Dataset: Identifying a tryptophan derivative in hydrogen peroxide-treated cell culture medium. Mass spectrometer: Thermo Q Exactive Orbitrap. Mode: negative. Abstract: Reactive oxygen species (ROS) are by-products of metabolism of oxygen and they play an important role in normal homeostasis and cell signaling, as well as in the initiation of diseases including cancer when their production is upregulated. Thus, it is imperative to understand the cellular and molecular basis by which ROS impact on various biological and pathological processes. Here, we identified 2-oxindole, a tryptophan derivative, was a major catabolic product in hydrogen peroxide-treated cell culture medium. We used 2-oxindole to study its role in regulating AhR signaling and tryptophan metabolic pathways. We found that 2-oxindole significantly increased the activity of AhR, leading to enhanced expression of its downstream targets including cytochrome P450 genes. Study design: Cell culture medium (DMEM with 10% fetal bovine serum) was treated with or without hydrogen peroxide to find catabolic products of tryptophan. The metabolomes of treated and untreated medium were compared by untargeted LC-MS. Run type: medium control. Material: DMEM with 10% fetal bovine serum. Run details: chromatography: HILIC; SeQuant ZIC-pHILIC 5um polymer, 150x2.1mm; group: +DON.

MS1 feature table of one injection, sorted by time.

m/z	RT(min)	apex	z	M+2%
853.7546	24.48	1.6e5	-	-
134.5944	24.48	1.1e5	-	-
184.9216	24.48	1.0e5	-	-
303.6186	24.48	1.0e5	-	-
69.7860	24.48	1.0e5	-	-
162.8459	24.48	1.0e5	-	-
229.1202	24.48	7.2e4	-	-
303.9088	24.51	1.6e5	-	-
114.9352	24.51	1.6e5	-	-
348.0062	24.51	1.5e5	-	-
326.4057	24.51	1.2e5	-	-
369.3858	24.51	1.1e5	-	-
78.4870	24.51	9.8e4	-	-
246.8977	24.51	9.4e4	-	-
180.9254	24.51	8.5e4	-	-
207.0035	24.51	6.8e4	-	-
241.9212	24.55	2.2e5	-	-
347.7677	24.55	2.1e5	-	-
725.8093	24.55	1.8e5	-	-
85.4530	24.55	1.6e5	-	-
745.8176	24.55	1.6e5	-	-
397.8598	24.55	1.5e5	-	-
628.5158	24.55	1.3e5	-	-
367.7526	24.55	1.3e5	-	-
461.7725	24.55	1.3e5	-	-
472.8401	24.55	1.0e5	-	-
440.6925	24.55	9.7e4	-	-
79.9977	24.55	7.4e4	-	-
133.2740	24.55	7.0e4	-	-
482.8783	24.58	2.4e5	-	-
144.9425	24.58	2.2e5	-	-
558.3440	24.58	2.2e5	2	-
738.1144	24.58	2.0e5	-	-
811.7634	24.58	1.9e5	-	-
68.6006	24.58	1.8e5	-	-
547.3537	24.58	1.7e5	-	-
817.4015	24.58	1.6e5	-	-
452.3794	24.58	1.5e5	2	-
406.8710	24.58	1.5e5	-	-
611.3269	24.58	1.5e5	-	-
644.2995	24.58	1.4e5	-	-
538.3348	24.58	1.4e5	2	-
268.8437	24.58	1.4e5	-	-
358.9084	24.58	1.3e5	-	-
112.0220	24.58	1.3e5	-	-
708.8042	24.58	1.3e5	-	-
628.5238	24.58	1.2e5	-	-
186.9996	24.58	1.1e5	-	-
790.0748	24.58	1.0e5	-	-
703.5157	24.58	9.2e4	-	-
223.5105	24.58	8.9e4	-	-
124.0533	24.58	7.6e4	-	-
203.7909	24.58	7.4e4	-	-
299.2652	24.58	7.0e4	-	-
206.8953	24.58	6.7e4	-	-
866.7192	24.62	2.4e5	-	-
496.3440	24.62	2.3e5	-	-
207.9528	24.62	2.2e5	-	-
855.7283	24.62	2.1e5	-	-
418.9049	24.62	2.0e5	-	-
789.7829	24.62	2.0e5	-	-
569.3354	24.62	2.0e5	2	-
873.3826	24.62	1.9e5	-	-
792.2439	24.62	1.8e5	-	-
485.3527	24.62	1.8e5	-	-
723.4615	24.62	1.8e5	-	-
689.4530	24.62	1.7e5	-	-
91.4158	24.62	1.6e5	-	-
842.7638	24.62	1.5e5	-	-
825.0625	24.62	1.5e5	3	-
602.3088	24.62	1.4e5	-	-
703.8262	24.62	1.4e5	-	-
208.9535	24.62	1.3e5	-	-
882.7825	24.62	1.2e5	-	-
705.7738	24.62	1.2e5	-	-
661.4510	24.62	1.2e5	-	-
703.1269	24.62	1.2e5	-	-
875.7377	24.62	1.1e5	-	-
692.7829	24.62	1.1e5	-	-
642.3279	24.62	1.1e5	-	-
684.3177	24.62	1.0e5	-	-
680.8110	24.62	9.6e4	-	-
186.9981	24.62	9.5e4	-	-
904.7625	24.62	9.1e4	-	-
79.9392	24.62	8.5e4	-	-
88.3865	24.62	8.2e4	-	-
547.3275	24.62	8.0e4	-	-
105.0386	24.62	7.7e4	-	-
761.2543	24.62	7.5e4	-	-
180.7649	24.62	6.7e4	-	-
77.3288	24.62	6.6e4	-	-
296.9193	24.65	2.1e5	-	-
714.8176	24.65	2.0e5	-	-
683.7753	24.65	1.8e5	-	-
730.7869	24.65	1.8e5	-	-
364.8796	24.65	1.8e5	-	-
577.8511	24.65	1.8e5	-	-
505.3618	24.65	1.6e5	2	-
168.9722	24.65	1.6e5	-	-
163.0727	24.65	1.6e5	-	-
905.0618	24.65	1.5e5	-	-
655.2914	24.65	1.5e5	-	-
719.0978	24.65	1.5e5	3	-
580.3265	24.65	1.5e5	-	-
356.8855	24.65	1.5e5	-	-
760.0962	24.65	1.5e5	-	-
664.3100	24.65	1.5e5	-	-
895.3712	24.65	1.4e5	-	-
288.9641	24.65	1.4e5	-	-
93.2430	24.65	1.3e5	-	-
226.2687	24.65	1.2e5	-	-
767.7989	24.65	1.2e5	-	-
69.7861	24.65	1.2e5	-	-
653.3187	24.65	1.2e5	-	-
229.1207	24.65	1.1e5	-	-
468.8558	24.65	1.1e5	-	-
157.1311	24.65	1.0e5	-	-
684.1092	24.65	1.0e5	-	-
461.7644	24.65	9.5e4	-	-
95.9616	24.65	9.4e4	-	-
701.4767	24.65	9.4e4	-	-
331.8937	24.65	9.0e4	-	-
68.9590	24.65	8.9e4	-	-
78.2937	24.65	7.7e4	-	-
82.0938	24.65	7.6e4	-	-
73.2589	24.65	7.5e4	-	-
85.3250	24.65	7.3e4	-	-
556.2383	24.65	6.2e4	-	-
650.8437	24.68	2.3e5	-	-
825.2294	24.68	2.3e5	-	-
702.7933	24.68	2.0e5	-	-
410.3881	24.68	2.0e5	2	-
248.9714	24.68	1.9e5	-	-
166.9954	24.68	1.8e5	-	-
85.4531	24.68	1.8e5	-	-
368.0087	24.68	1.8e5	-	-
950.6888	24.68	1.8e5	-	-
353.8886	24.68	1.8e5	-	-
261.9176	24.68	1.7e5	-	-
608.8523	24.68	1.7e5	-	-
798.7997	24.68	1.7e5	-	-
682.1255	24.68	1.5e5	-	-
864.7457	24.68	1.4e5	-	-
809.7898	24.68	1.4e5	-	-
279.3438	24.68	1.4e5	-	-
373.8848	24.68	1.4e5	-	-
355.9202	24.68	1.3e5	-	-
716.1314	24.68	1.3e5	-	-
767.7516	24.68	1.3e5	-	-
402.8835	24.68	1.2e5	-	-
353.5463	24.68	1.2e5	-	-
269.0052	24.68	1.2e5	-	-
695.4648	24.68	1.2e5	-	-
384.8763	24.68	1.2e5	-	-
93.0178	24.68	1.1e5	-	-
434.8555	24.68	1.1e5	-	-
201.3348	24.68	1.0e5	-	-
133.8872	24.68	1.0e5	-	-
788.0921	24.68	1.0e5	-	-
115.4434	24.68	9.8e4	-	-
249.9558	24.68	9.5e4	-	-
829.8015	24.68	8.6e4	-	-
178.9622	24.68	8.6e4	-	-
69.8361	24.68	7.4e4	-	-
970.6841	24.72	1.9e5	-	-
547.8543	24.72	1.9e5	-	-
838.3935	24.72	1.9e5	-	-
756.8093	24.72	1.8e5	-	-
754.4188	24.72	1.8e5	-	-
182.9992	24.72	1.8e5	-	-
516.8537	24.72	1.8e5	-	-
732.4292	24.72	1.7e5	-	-
688.1372	24.72	1.6e5	-	-
494.3711	24.72	1.3e5	-	-
269.0036	24.72	1.2e5	-	-
803.0716	24.72	1.1e5	-	-
711.4352	24.72	1.1e5	-	-
611.8276	24.72	1.0e5	-	-
398.8955	24.72	1.0e5	-	-
732.7624	24.72	1.0e5	-	-
185.0129	24.72	9.6e4	-	-
686.8229	24.72	9.2e4	-	-
100.5641	24.72	9.1e4	-	-
638.1603	24.72	8.9e4	-	-
421.3656	24.72	8.7e4	-	-
108.6576	24.72	8.1e4	-	-
368.8969	24.72	7.8e4	-	-
507.0403	24.72	7.6e4	-	-
591.8191	24.72	7.6e4	-	-
150.9615	24.75	2.4e5	-	-
800.7729	24.75	2.4e5	-	-
527.3310	24.75	2.0e5	-	-
362.8914	24.75	1.9e5	-	-
274.9259	24.75	1.9e5	-	-
144.9433	24.75	1.8e5	-	-
789.7414	24.75	1.8e5	-	-
622.3182	24.75	1.8e5	-	-
364.8736	24.75	1.7e5	-	-
878.2111	24.75	1.6e5	-	-
81.9899	24.75	1.3e5	-	-
367.7562	24.75	1.3e5	-	-
185.9754	24.75	1.3e5	-	-
752.7695	24.75	1.2e5	-	-
187.9546	24.75	8.9e4	-	-
357.9076	24.79	2.2e5	-	-
454.8528	24.79	2.2e5	-	-
906.7374	24.79	1.7e5	-	-
692.8354	24.79	1.4e5	-	-
717.4466	24.79	1.4e5	-	-
507.3343	24.79	1.4e5	-	-
710.1201	24.79	1.0e5	-	-
162.8464	24.79	8.9e4	-	-
115.4436	24.79	6.8e4	-	-
122.9414	24.82	2.2e5	-	-
311.8915	24.82	1.6e5	-	-
353.5420	24.82	1.1e5	-	-
326.8920	24.82	6.6e4	-	-
163.0342	24.82	5.6e4	-	-
140.9467	24.82	4.9e4	-	-
82.9736	24.85	1.5e5	-	-
258.9091	24.85	7.5e4	-	-
79.9976	24.85	7.0e4	-	-
452.8532	24.85	6.7e4	-	-
187.0008	24.85	5.8e4	-	-
194.6462	24.85	5.4e4	-	-
186.9715	24.88	1.6e5	-	-
399.8705	24.88	1.3e5	-	-
379.8737	24.88	1.0e5	-	-
279.3460	24.88	8.7e4	-	-
157.1326	24.88	6.0e4	-	-
255.2328	24.88	5.8e4	-	-
88.3873	24.88	4.6e4	-	-
294.8136	24.91	2.3e5	-	-
106.0400	24.91	2.2e5	-	-
334.7877	24.91	1.6e5	-	-
303.9027	24.91	1.6e5	-	-
166.9964	24.91	1.5e5	-	-
397.8599	24.91	1.2e5	-	-
409.8673	24.91	1.0e5	-	-
438.8654	24.91	8.5e4	-	-
184.9225	24.91	8.5e4	-	-
141.9805	24.91	8.1e4	-	-
333.8987	24.91	7.3e4	-	-
185.0138	24.91	6.7e4	-	-
314.9132	24.91	6.0e4	-	-
330.8707	24.91	5.7e4	-	-
905.0790	24.91	5.7e4	-	-
100.5649	24.91	5.5e4	-	-
434.8441	24.91	4.6e4	-	-
291.8953	24.93	2.0e5	-	-
250.9202	24.93	1.3e5	-	-
355.8726	24.93	5.7e4	-	-
332.8836	24.93	4.3e4	-	-
370.8632	24.93	4.0e4	-	-
72.2251	24.93	3.4e4	-	-
328.8795	24.95	1.3e5	-	-
318.9225	24.95	8.0e4	-	-
101.0596	24.95	7.6e4	-	-
417.8558	24.95	7.6e4	-	-
352.8943	24.95	5.1e4	-	-
392.8818	24.95	4.9e4	-	-
398.8729	24.95	4.1e4	-	-
283.9063	24.98	8.5e4	-	-
238.9127	24.98	8.4e4	-	-
416.8423	24.98	4.5e4	-	-
98.9657	24.98	4.2e4	-	-
133.8882	24.98	4.2e4	-	-
180.9574	25.00	1.8e5	-	-
246.9297	25.00	1.6e5	-	-
372.8935	25.00	1.1e5	-	-
278.9298	25.00	7.9e4	-	-
312.9021	25.00	7.7e4	-	-
384.8945	25.00	5.7e4	-	-
385.8663	25.00	4.4e4	-	-
262.9074	25.02	1.5e5	-	-
122.9918	25.02	1.4e5	-	-
266.9291	25.02	1.3e5	-	-
264.8989	25.02	1.1e5	-	-
292.9084	25.02	8.8e4	-	-
339.8989	25.02	6.6e4	-	-
418.8664	25.02	6.4e4	-	-
286.9225	25.02	5.5e4	-	-
145.0066	25.02	5.4e4	-	-
224.9155	25.02	3.6e4	-	-
82.0287	25.02	3.2e4	-	-
313.9025	25.02	3.1e4	-	-
80.0238	25.02	2.9e4	-	-
462.8495	25.02	2.4e4	-	-
200.9567	25.04	2.1e5	-	-
222.9145	25.04	2.0e5	-	-
158.9337	25.04	1.3e5	-	-
140.9646	25.04	1.2e5	-	-
212.9576	25.04	1.0e5	-	-
332.9012	25.04	8.0e4	-	-
94.9625	25.04	3.9e4	-	-
293.9062	25.04	3.1e4	-	-
91.0051	25.04	2.9e4	-	-
161.9511	25.04	2.6e4	-	-
470.8381	25.04	2.1e4	-	-
146.9854	25.06	1.3e5	-	-
264.9083	25.06	3.4e4	-	-
224.9061	25.08	8.8e4	-	-
182.9549	25.08	3.3e4	-	-
162.9222	25.12	1.3e5	-	-
196.9350	25.12	4.7e4	-	-
91.0389	25.14	1.9e5	-	-
844.7243	25.14	2.4e4	-	-
134.9846	25.16	8.2e4	-	-
160.9640	25.16	6.1e4	-	-
94.9967	25.16	4.1e4	-	-
244.9469	25.16	2.5e4	-	-
178.9746	25.18	5.6e4	-	-
91.0389	25.20	1.7e5	-	-
140.9647	25.20	1.5e5	-	-
107.0352	25.20	2.1e4	-	-
194.9516	25.25	4.7e4	-	-
116.9275	25.25	3.7e4	-	-
101.9797	25.27	5.7e4	-	-
154.9465	25.30	3.6e4	-	-
375.8695	25.30	3.4e4	-	-
194.9052	25.30	2.3e4	-	-
172.9571	25.32	2.3e5	-	-
146.9650	25.32	1.4e5	-	-
355.8730	25.32	4.9e4	-	-
408.8553	25.32	4.2e4	-	-
456.8351	25.32	2.6e4	-	-
522.8075	25.32	2.2e4	-	-
416.8424	25.34	9.5e4	-	-
350.8704	25.34	8.9e4	-	-
363.8602	25.34	2.2e4	-	-
74.9926	25.37	2.0e5	-	-
310.8778	25.37	1.2e5	-	-
173.9567	25.37	2.1e4	-	-
244.9056	25.39	2.3e5	-	-
366.8444	25.39	5.7e4	-	-
432.8162	25.39	4.8e4	-	-
288.8958	25.39	3.7e4	-	-
178.9333	25.41	1.7e5	-	-
326.8517	25.41	9.9e4	-	-
448.7902	25.41	3.3e4	-	-
382.8183	25.44	3.3e4	-	-
262.8779	25.46	2.5e4	-	-
260.8797	25.49	1.8e5	-	-
304.8696	25.49	4.3e4	-	-
464.7641	25.49	2.5e4	-	-
283.2643	25.49	2.4e4	-	-
216.9307	25.49	2.4e4	-	-
84.0080	25.51	1.1e5	-	-
342.8256	25.51	7.9e4	-	-
398.7923	25.51	2.8e4	-	-
404.8261	25.51	2.8e4	-	-
480.7385	25.51	2.6e4	-	-
94.9625	25.53	4.6e4	-	-
91.0050	25.53	3.2e4	-	-
205.8320	25.53	2.1e4	-	-
94.9968	25.58	4.0e4	-	-
160.9864	25.58	3.7e4	-	-
194.9487	25.61	5.8e4	-	-
117.9537	25.61	5.2e4	-	-
286.0470	25.61	5.1e4	1	-
414.7661	25.61	3.1e4	-	-
520.7572	25.61	2.8e4	-	-
161.9438	25.61	2.2e4	-	-
320.8436	25.64	1.9e5	1	21
358.7998	25.64	1.3e5	-	-
282.8877	25.64	8.5e4	-	-
420.8003	25.64	7.1e4	-	-
294.8258	25.64	6.1e4	-	-
262.9038	25.64	4.9e4	-	-
360.7980	25.64	4.3e4	-	-
150.9461	25.64	2.7e4	-	-
496.7124	25.64	2.5e4	-	-
336.8088	25.64	2.5e4	-	-
422.7983	25.64	2.3e4	-	-
161.9565	25.64	2.2e4	-	-
200.9413	25.66	1.4e5	-	-
177.9307	25.66	1.1e5	-	-
134.9150	25.66	1.1e5	-	-
374.7737	25.66	9.5e4	-	-
398.8182	25.66	8.6e4	-	-
210.8814	25.66	4.1e4	-	-
240.8572	25.66	3.5e4	-	-
190.8817	25.66	3.3e4	-	-
360.8624	25.66	3.0e4	-	-
458.7565	25.66	2.9e4	-	-
158.9363	25.66	2.7e4	-	-
244.9315	25.66	2.6e4	-	-
400.8161	25.66	2.6e4	-	-
298.8616	25.68	2.3e5	1	21
156.9386	25.68	1.6e5	-	-
436.7740	25.68	1.0e5	-	-
194.9073	25.68	8.7e4	-	-
93.0178	25.68	7.1e4	-	-
156.9512	25.68	5.2e4	-	-
183.9646	25.68	3.5e4	-	-
438.7720	25.68	3.4e4	-	-
382.8444	25.68	3.2e4	-	-
254.8627	25.70	8.9e4	-	-
216.9154	25.70	8.8e4	-	-
74.9667	25.70	8.8e4	-	-
